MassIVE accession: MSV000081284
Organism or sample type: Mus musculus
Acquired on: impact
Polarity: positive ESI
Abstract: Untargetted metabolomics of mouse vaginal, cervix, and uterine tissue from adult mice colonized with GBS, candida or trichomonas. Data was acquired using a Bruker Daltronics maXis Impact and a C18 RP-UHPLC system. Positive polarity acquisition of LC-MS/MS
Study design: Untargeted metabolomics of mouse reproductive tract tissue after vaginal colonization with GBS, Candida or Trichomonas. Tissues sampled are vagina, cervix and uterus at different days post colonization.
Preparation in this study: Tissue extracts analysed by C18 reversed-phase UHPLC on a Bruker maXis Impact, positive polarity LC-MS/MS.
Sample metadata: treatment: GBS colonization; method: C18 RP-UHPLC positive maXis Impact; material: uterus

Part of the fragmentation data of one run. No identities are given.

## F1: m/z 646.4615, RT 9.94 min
293.203	27
313.267	73
333.197	344
334.200	36
335.207	30
389.223	209
390.225	38
391.235	26
642.912	19
643.409	18
643.480	24
644.083	19
644.416	19
644.487	13
646.461	999

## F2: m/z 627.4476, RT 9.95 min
226.944	9
283.256	13
291.182	13
293.200	13
294.210	10
311.255	23
312.253	7
317.203	141
318.206	31
370.321	7
373.225	71
374.227	15
624.019	55
624.400	28
624.731	9
625.290	8
625.433	24
627.447	999

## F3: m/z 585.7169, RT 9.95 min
583.444	34
585.719	999

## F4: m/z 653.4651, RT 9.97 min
123.118	6
226.947	8
283.254	6
317.202	69
318.203	11
319.214	22
337.264	13
338.270	6
340.287	6
367.246	5
373.229	41
374.229	6
375.236	11
634.090	11
649.434	13
649.762	16
650.092	21
650.425	11
650.476	12
651.449	23
653.461	999

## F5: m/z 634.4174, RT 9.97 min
158.958	95
226.946	240
277.210	40
283.255	42
293.205	76
613.476	59
631.401	145
631.469	218
631.646	130
631.900	96
632.149	77
632.407	73
632.479	148
634.414	999

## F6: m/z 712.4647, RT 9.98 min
255.224	103
256.236	76
283.254	80
312.284	95
373.188	109
528.463	172
573.469	104
574.473	62
585.391	89
645.457	219
646.460	80
652.460	121
692.789	55
709.780	80
710.112	67
712.462	999

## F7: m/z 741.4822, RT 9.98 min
120.964	90
164.006	85
184.070	144
333.198	48
389.228	50
577.508	64
599.494	84
603.525	156
604.517	56
671.468	480
672.477	304
673.474	103
697.465	50
738.489	79
739.425	68
739.499	296
741.486	999

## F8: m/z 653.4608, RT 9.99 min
317.201	180
318.206	38
319.211	7
337.265	27
338.269	5
373.226	68
374.228	15
650.089	11
650.424	7
653.461	999

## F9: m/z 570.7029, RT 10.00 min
226.946	51
567.427	61
568.421	48
570.706	999

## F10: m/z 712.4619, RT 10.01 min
184.069	59
311.287	62
333.195	44
373.188	49
375.208	53
528.458	66
573.474	128
645.457	128
652.452	119
693.116	44
712.464	999

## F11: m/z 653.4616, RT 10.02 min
317.202	194
318.206	34
319.214	8
337.267	30
338.273	8
373.226	76
374.229	20
634.412	5
649.759	7
650.096	6
650.423	7
651.435	5
653.461	999

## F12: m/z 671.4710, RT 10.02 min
282.273	12
283.258	38
284.266	7
311.290	44
312.291	11
333.196	124
334.200	20
335.210	25
339.282	21
389.220	52
390.226	18
391.233	11
648.751	17
649.094	22
649.418	11
668.168	8
668.427	18
668.602	18
669.452	37
669.609	14
669.954	13
671.473	999

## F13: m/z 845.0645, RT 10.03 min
104.105	16
146.979	54
184.071	183
185.071	25
447.285	19
663.479	52
664.486	18
665.499	86
666.496	29
721.462	31
776.499	17
780.530	39
787.475	45
788.473	18
789.478	51
790.500	33
819.542	17
819.870	19
841.561	45
842.561	53
843.477	20
845.067	999

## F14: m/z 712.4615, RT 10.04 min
311.289	44
390.853	40
528.463	37
573.471	33
645.460	40
652.454	64
653.454	39
710.423	42
712.464	999

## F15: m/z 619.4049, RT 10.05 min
287.940	33
291.936	33
329.950	28
331.946	35
351.956	45
353.945	30
363.238	28
371.961	37
393.961	83
395.973	29
413.967	74
415.964	107
455.976	129
457.968	53
475.983	124
477.980	265
539.994	765
540.993	51
558.005	283
616.424	31
617.459	64
619.405	999

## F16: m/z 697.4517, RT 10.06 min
146.979	71
184.069	97
226.947	88
264.264	55
311.286	124
361.227	53
417.235	44
620.508	87
621.506	46
679.178	47
695.472	80
697.453	999

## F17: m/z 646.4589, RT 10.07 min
149.131	15
151.107	17
184.071	16
277.210	34
313.265	93
314.269	15
333.196	378
334.203	69
335.210	58
337.266	15
389.221	324
390.226	80
391.234	25
507.348	30
643.413	173
643.474	67
643.744	183
644.079	96
644.405	59
644.482	36
646.460	999

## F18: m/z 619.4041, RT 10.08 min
125.989	25
290.927	27
292.916	26
331.954	28
351.952	29
353.947	27
373.952	24
393.962	80
413.964	50
415.963	66
455.976	66
457.970	22
475.984	63
477.978	157
539.994	449
540.995	52
558.005	154
616.448	38
616.569	22
617.373	27
617.444	49
619.404	999

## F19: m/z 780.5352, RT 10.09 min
86.095	110
95.084	38
146.978	715
164.988	46
184.069	999
185.075	36
575.485	151
576.493	94
577.497	41
594.444	67
597.471	484
598.476	209
599.489	91
718.433	55
721.460	392
722.465	171
723.472	127
776.504	40
776.830	42
777.493	59
778.535	46
780.534	561

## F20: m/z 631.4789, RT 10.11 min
90.975	50
151.107	42
158.959	86
226.945	216
277.214	35
313.266	34
315.183	55
319.220	39
337.264	44
375.246	37
628.447	310
628.745	174
629.068	144
629.411	166
629.456	290
629.564	34
629.745	49
631.477	999

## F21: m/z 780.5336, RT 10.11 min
86.096	120
124.995	45
146.979	634
164.989	50
184.069	999
185.073	66
465.230	44
575.486	214
576.496	100
577.503	74
594.444	80
597.472	448
598.474	114
599.486	42
721.464	413
722.466	159
723.473	95
760.825	58
761.491	38
776.834	60
777.503	99
780.536	639

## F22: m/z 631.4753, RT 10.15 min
158.958	56
226.946	136
319.217	57
339.276	40
362.915	37
375.241	66
605.401	36
627.448	34
628.375	30
628.448	160
628.732	226
629.071	276
629.461	461
629.737	62
631.474	999

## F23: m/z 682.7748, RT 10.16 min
184.066	35
311.285	47
398.348	32
679.470	133
680.456	95
680.543	54
680.670	27
682.776	999

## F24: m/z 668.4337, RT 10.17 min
158.961	37
226.945	83
283.255	129
284.260	48
309.275	55
311.289	172
312.288	24
333.196	54
352.828	24
665.454	32
666.452	30
666.574	23
666.601	25
668.435	999

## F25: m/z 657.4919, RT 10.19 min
283.253	27
315.185	21
317.210	22
319.218	76
321.237	18
337.265	18
339.279	22
340.288	18
375.236	41
653.409	17
653.759	96
654.095	252
654.453	236
654.760	64
655.105	22
655.476	470
657.490	999

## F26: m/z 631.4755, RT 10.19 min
90.977	18
158.960	44
226.946	122
291.188	23
293.205	28
319.216	62
375.246	31
628.445	27
628.726	59
629.066	76
629.407	96
629.460	522
629.743	27
631.477	999

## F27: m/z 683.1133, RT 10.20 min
184.070	59
185.070	33
311.289	86
398.353	38
638.745	31
663.431	33
679.475	68
680.474	77
680.535	42
681.487	208
683.110	999

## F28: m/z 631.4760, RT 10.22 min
90.976	24
158.958	48
226.946	137
291.189	44
292.189	20
293.196	19
313.265	30
319.214	79
320.219	28
339.275	11
347.211	12
375.240	57
376.248	14
628.449	13
628.734	39
629.072	67
629.309	12
629.461	531
629.745	17
631.476	999

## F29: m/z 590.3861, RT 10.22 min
320.856	27
587.393	25
587.535	209
588.483	25
588.538	92
590.387	999

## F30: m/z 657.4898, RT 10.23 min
283.254	19
319.215	101
320.219	31
337.267	27
339.286	26
375.238	60
653.760	180
654.096	393
654.429	314
654.762	65
655.099	31
655.341	22
655.477	639
657.491	999
